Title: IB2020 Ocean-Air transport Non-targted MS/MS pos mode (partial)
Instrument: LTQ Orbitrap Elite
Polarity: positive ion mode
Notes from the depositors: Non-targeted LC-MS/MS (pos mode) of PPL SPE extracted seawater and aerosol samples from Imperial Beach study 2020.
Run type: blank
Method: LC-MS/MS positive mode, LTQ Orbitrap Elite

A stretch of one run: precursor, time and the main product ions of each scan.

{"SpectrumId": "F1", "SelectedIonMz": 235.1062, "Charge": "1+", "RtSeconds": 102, "peakList": [[56.906, 1], [73.988, 1], [78.952, 1], [111.053, 16], [113.963, 3], [131.974, 3], [148.990, 1], [151.039, 45], [179.107, 1], [207.032, 2], [207.053, 1], [229.927, 2], [235.106, 100]]}

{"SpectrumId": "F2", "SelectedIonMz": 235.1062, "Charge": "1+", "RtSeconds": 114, "peakList": [[70.050, 1], [70.941, 1], [111.053, 16], [113.964, 2], [122.836, 1], [124.951, 1], [125.921, 1], [131.974, 4], [151.039, 51], [169.985, 1], [192.984, 1], [207.055, 1], [229.929, 2], [235.106, 100]]}

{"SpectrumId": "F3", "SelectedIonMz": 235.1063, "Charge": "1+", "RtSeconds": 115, "peakList": [[62.904, 1], [65.036, 1], [82.989, 1], [90.001, 1], [100.973, 1], [111.053, 18], [111.113, 1], [113.963, 2], [125.878, 1], [131.974, 4], [135.987, 1], [151.039, 46], [193.127, 1], [207.029, 1], [207.054, 2], [218.276, 1], [229.927, 2], [235.106, 100]]}

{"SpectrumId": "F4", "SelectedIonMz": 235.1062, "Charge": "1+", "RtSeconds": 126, "peakList": [[86.094, 1], [111.053, 16], [113.964, 3], [131.974, 3], [132.851, 1], [134.911, 1], [135.031, 1], [137.920, 1], [148.864, 1], [151.039, 49], [167.797, 1], [207.031, 2], [229.926, 3], [235.106, 100]]}

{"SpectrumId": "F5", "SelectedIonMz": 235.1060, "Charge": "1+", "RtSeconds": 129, "peakList": [[55.013, 1], [62.078, 1], [67.973, 1], [103.076, 1], [111.053, 14], [113.963, 1], [119.878, 1], [131.974, 4], [144.878, 1], [151.039, 45], [207.031, 2], [207.054, 1], [214.914, 1], [227.865, 1], [229.927, 2], [235.106, 100]]}

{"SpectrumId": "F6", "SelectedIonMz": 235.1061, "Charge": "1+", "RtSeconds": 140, "peakList": [[56.086, 1], [70.040, 1], [70.076, 1], [77.889, 1], [88.889, 1], [95.128, 1], [107.025, 1], [111.053, 16], [113.963, 2], [131.974, 3], [151.039, 47], [182.914, 1], [183.020, 1], [207.053, 1], [229.928, 2], [235.106, 100]]}

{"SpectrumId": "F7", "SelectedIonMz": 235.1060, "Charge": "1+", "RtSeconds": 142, "peakList": [[53.998, 1], [98.045, 1], [111.053, 17], [113.963, 2], [125.834, 1], [127.905, 1], [131.974, 3], [138.064, 1], [151.039, 49], [154.047, 1], [207.031, 1], [207.054, 1], [229.927, 2], [231.032, 1], [235.106, 100]]}

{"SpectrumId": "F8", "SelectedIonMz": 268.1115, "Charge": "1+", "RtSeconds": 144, "peakList": [[82.940, 5], [136.904, 11], [164.899, 8], [182.910, 6], [199.003, 6], [200.922, 5], [206.027, 5], [216.891, 19], [216.916, 9], [220.885, 8], [221.097, 5], [234.901, 34], [244.886, 100], [244.910, 25], [245.010, 46], [245.047, 9], [262.896, 9], [263.022, 10]]}

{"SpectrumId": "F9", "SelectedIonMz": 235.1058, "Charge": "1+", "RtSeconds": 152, "peakList": [[52.015, 1], [57.966, 1], [104.993, 1], [111.053, 16], [113.964, 2], [127.892, 1], [131.974, 2], [136.955, 1], [151.039, 47], [207.053, 1], [229.926, 3], [235.106, 100]]}

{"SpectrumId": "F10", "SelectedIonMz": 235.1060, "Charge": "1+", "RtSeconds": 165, "peakList": [[67.912, 1], [70.033, 1], [88.909, 1], [111.053, 16], [113.963, 1], [131.974, 3], [133.947, 1], [149.985, 1], [151.039, 46], [193.085, 1], [223.053, 1], [229.927, 2], [235.106, 100]]}

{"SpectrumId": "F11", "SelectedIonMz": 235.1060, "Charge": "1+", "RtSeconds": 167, "peakList": [[70.037, 1], [103.107, 1], [111.053, 17], [113.964, 2], [120.891, 1], [130.005, 1], [131.974, 3], [151.039, 46], [162.968, 1], [207.054, 2], [229.928, 2], [235.106, 100]]}

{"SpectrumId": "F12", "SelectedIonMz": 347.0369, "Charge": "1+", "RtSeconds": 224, "peakList": [[119.091, 3], [128.062, 4], [183.919, 3], [202.015, 5], [206.994, 5], [226.015, 8], [232.989, 5], [244.026, 83], [250.999, 7], [252.999, 5], [262.036, 3], [267.041, 3], [301.004, 5], [305.969, 10], [321.979, 3], [322.985, 7], [323.981, 100], [341.993, 84]]}

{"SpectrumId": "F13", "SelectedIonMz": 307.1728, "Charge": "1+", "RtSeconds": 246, "peakList": [[85.084, 2], [105.033, 1], [153.110, 2], [185.136, 100], [186.139, 8], [275.147, 1], [307.173, 75]]}

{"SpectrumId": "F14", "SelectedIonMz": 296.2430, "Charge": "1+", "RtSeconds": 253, "peakList": [[89.971, 5], [91.904, 4], [105.018, 4], [109.841, 4], [143.025, 5], [152.120, 5], [167.812, 4], [212.821, 5], [219.766, 4], [227.036, 14], [237.022, 8], [238.113, 21], [238.926, 5], [244.886, 18], [255.031, 44], [273.042, 100], [278.048, 5], [291.052, 23]]}

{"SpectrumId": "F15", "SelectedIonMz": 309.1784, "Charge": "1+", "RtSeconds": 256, "peakList": [[85.084, 1], [105.033, 1], [154.113, 1], [185.136, 28], [186.139, 32], [187.141, 33], [277.152, 2], [309.178, 100]]}

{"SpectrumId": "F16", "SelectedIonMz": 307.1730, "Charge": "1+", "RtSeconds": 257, "peakList": [[85.084, 1], [105.033, 1], [153.110, 1], [185.136, 100], [186.140, 8], [275.147, 1], [307.173, 79]]}

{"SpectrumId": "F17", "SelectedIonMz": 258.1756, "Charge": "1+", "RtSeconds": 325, "peakList": [[61.939, 4], [67.965, 4], [114.038, 4], [129.055, 4], [167.085, 36], [168.088, 77], [169.092, 100], [171.158, 5], [203.059, 9], [204.758, 5]]}

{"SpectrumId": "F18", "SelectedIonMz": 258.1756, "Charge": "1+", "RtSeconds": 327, "peakList": [[167.085, 42], [168.089, 76], [169.092, 100], [203.057, 6], [221.033, 6]]}

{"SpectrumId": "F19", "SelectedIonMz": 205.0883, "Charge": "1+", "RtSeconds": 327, "peakList": [[69.055, 5], [105.906, 5], [127.122, 5], [159.117, 6], [179.000, 11], [183.032, 5], [205.087, 100]]}

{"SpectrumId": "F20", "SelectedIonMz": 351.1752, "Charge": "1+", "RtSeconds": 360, "peakList": [[116.978, 2], [123.042, 9], [137.057, 5], [179.067, 8], [181.083, 6], [181.850, 2], [189.976, 2], [193.083, 12], [205.084, 2], [233.751, 2], [237.110, 21], [250.826, 2], [251.125, 7], [291.119, 2], [291.156, 17], [293.135, 13], [333.165, 3], [351.175, 100]]}

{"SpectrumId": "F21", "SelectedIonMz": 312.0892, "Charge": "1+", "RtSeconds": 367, "peakList": [[66.995, 4], [76.107, 4], [166.166, 4], [182.833, 4], [189.222, 4], [190.071, 4], [208.168, 4], [215.037, 7], [253.054, 8], [271.062, 21], [289.073, 100], [302.178, 4], [306.692, 4], [307.083, 28], [308.231, 3]]}

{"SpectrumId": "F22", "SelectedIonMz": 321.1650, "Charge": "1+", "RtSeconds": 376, "peakList": [[61.923, 1], [100.910, 1], [233.151, 38], [251.161, 1], [259.166, 10], [263.125, 1], [263.163, 1], [272.168, 1], [275.161, 7], [293.066, 1], [303.156, 11], [321.166, 100]]}

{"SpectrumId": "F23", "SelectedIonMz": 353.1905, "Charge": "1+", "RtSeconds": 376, "peakList": [[135.108, 5], [178.116, 5], [179.103, 10], [181.083, 21], [195.098, 10], [207.099, 5], [221.114, 11], [223.094, 9], [226.288, 5], [232.258, 5], [235.129, 16], [282.270, 5], [293.169, 4], [295.151, 15], [316.878, 4], [323.205, 5], [348.979, 4], [353.192, 100]]}

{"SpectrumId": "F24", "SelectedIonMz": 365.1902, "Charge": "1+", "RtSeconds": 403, "peakList": [[123.041, 1], [145.077, 1], [157.054, 1], [158.882, 1], [163.072, 2], [166.211, 1], [209.077, 2], [219.099, 1], [221.113, 1], [233.113, 1], [259.167, 2], [265.140, 1], [277.177, 19], [305.171, 1], [307.151, 13], [329.171, 1], [347.181, 8], [365.193, 100]]}

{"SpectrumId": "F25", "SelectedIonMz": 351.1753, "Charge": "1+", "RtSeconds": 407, "peakList": [[123.042, 4], [179.067, 33], [179.104, 32], [193.083, 10], [219.098, 5], [221.115, 7], [223.094, 23], [237.109, 6], [263.198, 22], [275.162, 5], [277.141, 3], [289.213, 8], [291.156, 19], [293.139, 15], [293.171, 17], [319.055, 3], [333.203, 8], [351.176, 100]]}

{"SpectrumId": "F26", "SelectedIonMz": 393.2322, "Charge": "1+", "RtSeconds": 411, "peakList": [[86.976, 2], [127.907, 2], [152.016, 2], [191.115, 22], [193.083, 4], [206.117, 3], [209.080, 4], [210.109, 21], [216.164, 2], [219.052, 2], [254.958, 2], [263.162, 2], [284.686, 2], [310.003, 2], [329.118, 2], [333.166, 4], [335.184, 6], [393.233, 100]]}

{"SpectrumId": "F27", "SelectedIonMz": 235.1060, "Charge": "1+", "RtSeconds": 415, "peakList": [[51.975, 1], [72.937, 1], [111.053, 16], [111.110, 1], [149.181, 1], [151.039, 52], [193.122, 1], [207.053, 2], [229.926, 2], [235.105, 100]]}

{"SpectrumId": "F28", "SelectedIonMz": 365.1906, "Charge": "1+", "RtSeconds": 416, "peakList": [[59.992, 3], [123.042, 4], [149.058, 5], [191.067, 4], [193.084, 5], [209.079, 7], [221.115, 3], [235.129, 3], [239.236, 3], [251.089, 30], [251.126, 3], [266.740, 2], [277.178, 8], [305.172, 5], [307.152, 12], [314.997, 3], [347.184, 5], [365.194, 100]]}

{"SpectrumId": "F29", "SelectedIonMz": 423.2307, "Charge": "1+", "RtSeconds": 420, "peakList": [[123.042, 95], [123.080, 46], [141.981, 41], [177.089, 71], [179.068, 100], [193.085, 67], [195.100, 43], [209.078, 43], [237.111, 87], [251.091, 46], [251.127, 75], [267.124, 64], [335.184, 65], [363.177, 94], [363.215, 72], [365.194, 75], [400.092, 86], [405.225, 46]]}

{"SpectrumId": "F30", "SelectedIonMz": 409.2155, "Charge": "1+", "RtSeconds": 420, "peakList": [[123.041, 26], [137.058, 9], [177.088, 10], [179.068, 10], [181.083, 22], [182.047, 6], [195.099, 14], [223.094, 12], [237.110, 63], [251.125, 23], [291.157, 10], [293.136, 9], [295.150, 60], [309.168, 7], [349.160, 8], [349.195, 21], [351.177, 21], [409.219, 100]]}

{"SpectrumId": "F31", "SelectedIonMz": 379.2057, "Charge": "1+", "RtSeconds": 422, "peakList": [[55.970, 3], [62.949, 4], [107.868, 4], [114.040, 4], [123.041, 7], [193.083, 18], [227.903, 5], [237.109, 5], [291.193, 42], [317.207, 10], [319.150, 8], [319.186, 6], [321.166, 9], [333.204, 4], [343.186, 5], [346.914, 4], [361.198, 14], [379.207, 100]]}

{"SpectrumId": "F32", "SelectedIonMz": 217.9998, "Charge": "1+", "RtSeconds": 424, "peakList": [[73.073, 2], [82.987, 2], [107.873, 2], [129.123, 2], [129.135, 2], [157.146, 2], [164.061, 2], [174.168, 2], [194.940, 2], [200.997, 18], [218.000, 100]]}

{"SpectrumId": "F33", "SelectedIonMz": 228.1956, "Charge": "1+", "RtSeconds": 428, "peakList": [[81.070, 20], [83.085, 28], [95.085, 60], [97.101, 28], [109.101, 59], [111.080, 13], [119.085, 15], [123.117, 8], [133.101, 21], [137.096, 11], [147.116, 13], [149.132, 9], [151.148, 19], [175.148, 100], [193.158, 56], [210.185, 81], [211.169, 19], [228.197, 55]]}

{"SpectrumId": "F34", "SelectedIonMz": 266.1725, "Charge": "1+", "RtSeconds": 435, "peakList": [[54.953, 81], [64.916, 89], [73.908, 81], [84.921, 88], [123.898, 100], [220.143, 90]]}

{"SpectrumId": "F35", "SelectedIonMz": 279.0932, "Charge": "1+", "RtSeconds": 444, "peakList": [[70.878, 2], [93.933, 2], [103.098, 2], [107.118, 2], [116.971, 2], [170.947, 2], [199.983, 5], [215.749, 2], [221.113, 5], [279.093, 100]]}

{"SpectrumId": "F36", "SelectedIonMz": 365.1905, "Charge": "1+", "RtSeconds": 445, "peakList": [[95.084, 2], [123.041, 4], [127.873, 2], [163.072, 2], [179.104, 47], [182.859, 2], [193.083, 68], [207.098, 14], [217.051, 2], [223.094, 44], [287.160, 7], [291.155, 6], [305.139, 2], [305.171, 33], [307.150, 7], [319.153, 2], [347.184, 4], [365.193, 100]]}

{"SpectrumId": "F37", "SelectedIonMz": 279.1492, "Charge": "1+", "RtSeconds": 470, "peakList": [[85.004, 6], [149.987, 6], [180.785, 7], [199.982, 15], [221.114, 12], [234.956, 8], [279.152, 100]]}

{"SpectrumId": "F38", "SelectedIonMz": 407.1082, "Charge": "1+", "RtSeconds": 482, "peakList": [[54.916, 13], [59.963, 15], [153.091, 16], [193.084, 27], [195.849, 15], [235.130, 47], [237.042, 15], [237.112, 17], [249.146, 15], [261.279, 15], [293.136, 16], [319.223, 38], [347.185, 37], [349.198, 45], [379.086, 72], [384.091, 100], [389.234, 38], [402.103, 81]]}

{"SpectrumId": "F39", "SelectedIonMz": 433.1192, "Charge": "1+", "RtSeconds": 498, "peakList": [[87.122, 3], [88.009, 3], [90.065, 3], [104.889, 3], [117.844, 3], [121.977, 4], [121.985, 3], [143.160, 3], [186.897, 3], [191.999, 3], [275.162, 6], [375.212, 6], [387.091, 9], [392.096, 14], [405.101, 33], [410.107, 100], [428.118, 83], [433.124, 10]]}

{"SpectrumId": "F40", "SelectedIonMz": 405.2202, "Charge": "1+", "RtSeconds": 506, "peakList": [[123.041, 8], [167.095, 4], [172.919, 5], [191.123, 4], [192.223, 4], [247.165, 7], [248.137, 7], [279.037, 5], [317.208, 12], [328.013, 9], [345.167, 6], [345.202, 9], [347.181, 7], [373.100, 24], [377.128, 10], [381.954, 4], [395.135, 6], [405.222, 100]]}

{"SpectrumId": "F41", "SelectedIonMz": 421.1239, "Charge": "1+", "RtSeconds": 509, "peakList": [[111.006, 3], [193.084, 2], [315.229, 7], [333.240, 29], [337.059, 3], [341.247, 3], [355.064, 5], [357.084, 3], [359.257, 6], [361.198, 3], [375.091, 19], [380.096, 9], [385.236, 3], [393.102, 68], [398.108, 100], [403.246, 9], [416.119, 75], [421.126, 11]]}

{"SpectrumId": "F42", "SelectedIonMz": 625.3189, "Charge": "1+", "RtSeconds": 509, "peakList": [[81.908, 4], [84.009, 4], [100.117, 4], [102.982, 4], [120.030, 4], [146.950, 4], [192.213, 4], [211.094, 33], [227.126, 16], [255.871, 4], [334.833, 4], [362.420, 7], [394.042, 4], [429.462, 4], [437.214, 100], [453.672, 4], [611.301, 4], [625.318, 91]]}

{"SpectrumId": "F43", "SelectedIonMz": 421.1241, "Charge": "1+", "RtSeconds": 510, "peakList": [[111.005, 4], [123.042, 3], [193.084, 3], [249.110, 4], [315.229, 7], [333.239, 33], [337.056, 4], [341.244, 5], [355.067, 5], [357.082, 4], [359.254, 7], [361.199, 4], [375.092, 22], [380.095, 10], [393.102, 73], [398.108, 100], [403.245, 11], [416.118, 83]]}

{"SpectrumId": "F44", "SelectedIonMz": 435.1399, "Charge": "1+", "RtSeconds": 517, "peakList": [[69.971, 3], [128.070, 4], [207.134, 8], [263.162, 5], [265.176, 6], [283.150, 3], [332.146, 5], [351.068, 5], [369.081, 5], [375.213, 7], [377.228, 7], [389.108, 12], [394.111, 8], [407.117, 53], [412.123, 100], [428.228, 3], [430.134, 86], [435.136, 10]]}

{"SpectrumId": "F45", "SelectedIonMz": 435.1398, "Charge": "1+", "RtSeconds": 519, "peakList": [[73.890, 4], [100.874, 3], [235.132, 4], [254.976, 5], [263.162, 4], [313.020, 5], [316.181, 3], [317.013, 4], [327.965, 2], [351.071, 7], [369.081, 8], [375.212, 3], [377.229, 7], [389.105, 12], [394.112, 14], [407.118, 51], [412.123, 100], [430.134, 82]]}

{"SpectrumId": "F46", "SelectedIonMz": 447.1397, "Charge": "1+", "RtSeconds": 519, "peakList": [[59.950, 3], [61.944, 3], [115.890, 3], [123.041, 3], [161.875, 3], [315.915, 3], [359.254, 8], [376.986, 3], [385.270, 4], [387.213, 8], [392.456, 3], [401.107, 15], [401.898, 4], [406.114, 11], [419.119, 47], [424.124, 100], [442.134, 67], [447.135, 14]]}

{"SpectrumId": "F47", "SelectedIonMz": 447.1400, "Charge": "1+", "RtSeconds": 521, "peakList": [[58.071, 2], [67.882, 2], [86.956, 2], [89.060, 3], [136.964, 2], [149.190, 2], [150.041, 2], [163.184, 2], [171.077, 2], [359.256, 6], [387.213, 5], [389.233, 3], [401.107, 13], [406.114, 13], [419.118, 44], [424.123, 100], [437.134, 4], [442.134, 82]]}

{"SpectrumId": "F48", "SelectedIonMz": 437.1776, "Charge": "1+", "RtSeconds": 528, "peakList": [[193.082, 5], [205.051, 5], [218.059, 7], [219.068, 15], [232.075, 12], [233.083, 7], [246.091, 8], [334.167, 15], [337.138, 9], [353.070, 6], [371.077, 5], [375.286, 11], [391.103, 7], [396.109, 8], [408.118, 5], [409.117, 43], [414.123, 53], [432.134, 100]]}

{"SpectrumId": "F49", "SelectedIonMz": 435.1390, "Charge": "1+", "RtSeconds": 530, "peakList": [[195.011, 1], [273.129, 2], [351.070, 5], [353.083, 2], [355.066, 2], [367.065, 2], [369.081, 15], [371.094, 3], [387.091, 2], [389.107, 29], [392.100, 1], [394.111, 10], [407.118, 96], [412.123, 100], [425.129, 2], [430.134, 71], [431.153, 2], [435.139, 14]]}

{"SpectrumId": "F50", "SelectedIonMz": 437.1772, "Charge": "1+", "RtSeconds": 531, "peakList": [[205.052, 7], [207.990, 3], [218.060, 3], [219.066, 5], [232.076, 5], [233.082, 3], [246.092, 4], [247.099, 10], [311.151, 4], [329.162, 3], [334.167, 35], [352.178, 6], [391.104, 7], [396.111, 8], [408.118, 3], [409.117, 27], [414.123, 55], [432.134, 100]]}

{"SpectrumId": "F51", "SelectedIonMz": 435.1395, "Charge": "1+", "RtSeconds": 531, "peakList": [[145.101, 1], [243.047, 3], [257.062, 3], [351.070, 1], [369.080, 3], [371.095, 2], [389.107, 14], [390.111, 2], [394.110, 11], [395.115, 2], [407.118, 51], [408.121, 7], [412.123, 100], [413.126, 16], [430.134, 72], [431.136, 12], [435.139, 14]]}

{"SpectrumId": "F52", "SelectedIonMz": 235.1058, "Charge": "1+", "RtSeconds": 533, "peakList": [[111.053, 22], [151.039, 55], [152.042, 3], [235.106, 100]]}

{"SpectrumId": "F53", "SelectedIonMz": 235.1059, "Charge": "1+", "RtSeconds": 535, "peakList": [[111.053, 16], [151.039, 42], [235.106, 100]]}

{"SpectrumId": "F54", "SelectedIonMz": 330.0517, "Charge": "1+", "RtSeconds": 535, "peakList": [[66.916, 1], [87.044, 2], [88.076, 3], [106.086, 1], [269.248, 2], [270.279, 3], [289.026, 3], [307.035, 67], [325.046, 100], [330.051, 17]]}

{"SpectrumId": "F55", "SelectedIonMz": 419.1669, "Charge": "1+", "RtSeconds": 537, "peakList": [[86.970, 3], [89.099, 2], [135.117, 3], [144.937, 3], [146.944, 3], [147.098, 3], [148.111, 2], [181.233, 3], [269.723, 3], [286.954, 3], [317.242, 5], [337.109, 3], [359.807, 3], [373.136, 6], [391.145, 100], [409.156, 64], [414.162, 15]]}

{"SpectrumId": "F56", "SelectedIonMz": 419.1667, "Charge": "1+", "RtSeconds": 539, "peakList": [[80.030, 7], [135.116, 11], [137.843, 7], [153.163, 6], [277.181, 6], [281.216, 8], [284.145, 8], [359.218, 11], [361.234, 23], [373.132, 8], [391.145, 100], [409.155, 56], [414.159, 12]]}

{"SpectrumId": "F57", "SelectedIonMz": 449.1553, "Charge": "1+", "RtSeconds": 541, "peakList": [[92.890, 4], [103.106, 4], [152.979, 5], [277.178, 7], [335.221, 9], [346.123, 4], [349.239, 7], [361.271, 17], [369.083, 15], [383.100, 7], [387.287, 10], [403.125, 17], [407.121, 21], [408.131, 14], [421.134, 64], [426.139, 93], [444.149, 100], [449.154, 13]]}

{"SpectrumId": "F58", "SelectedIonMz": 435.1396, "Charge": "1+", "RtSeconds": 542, "peakList": [[312.946, 1], [353.083, 2], [367.066, 2], [369.081, 15], [370.084, 2], [371.095, 2], [387.091, 2], [389.107, 32], [390.111, 5], [392.097, 1], [394.111, 3], [407.118, 100], [408.121, 16], [412.123, 31], [413.126, 5], [430.134, 18], [431.138, 4], [435.140, 4]]}

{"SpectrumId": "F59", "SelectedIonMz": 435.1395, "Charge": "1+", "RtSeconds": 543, "peakList": [[353.083, 2], [365.072, 1], [367.066, 2], [369.081, 15], [371.094, 2], [387.092, 3], [389.107, 33], [390.111, 2], [392.097, 1], [394.111, 3], [407.118, 100], [408.121, 8], [412.123, 30], [413.125, 3], [425.128, 1], [430.134, 18], [431.147, 2], [435.139, 4]]}

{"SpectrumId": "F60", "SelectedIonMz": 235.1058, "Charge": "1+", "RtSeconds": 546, "peakList": [[111.053, 18], [151.039, 46], [235.106, 100]]}
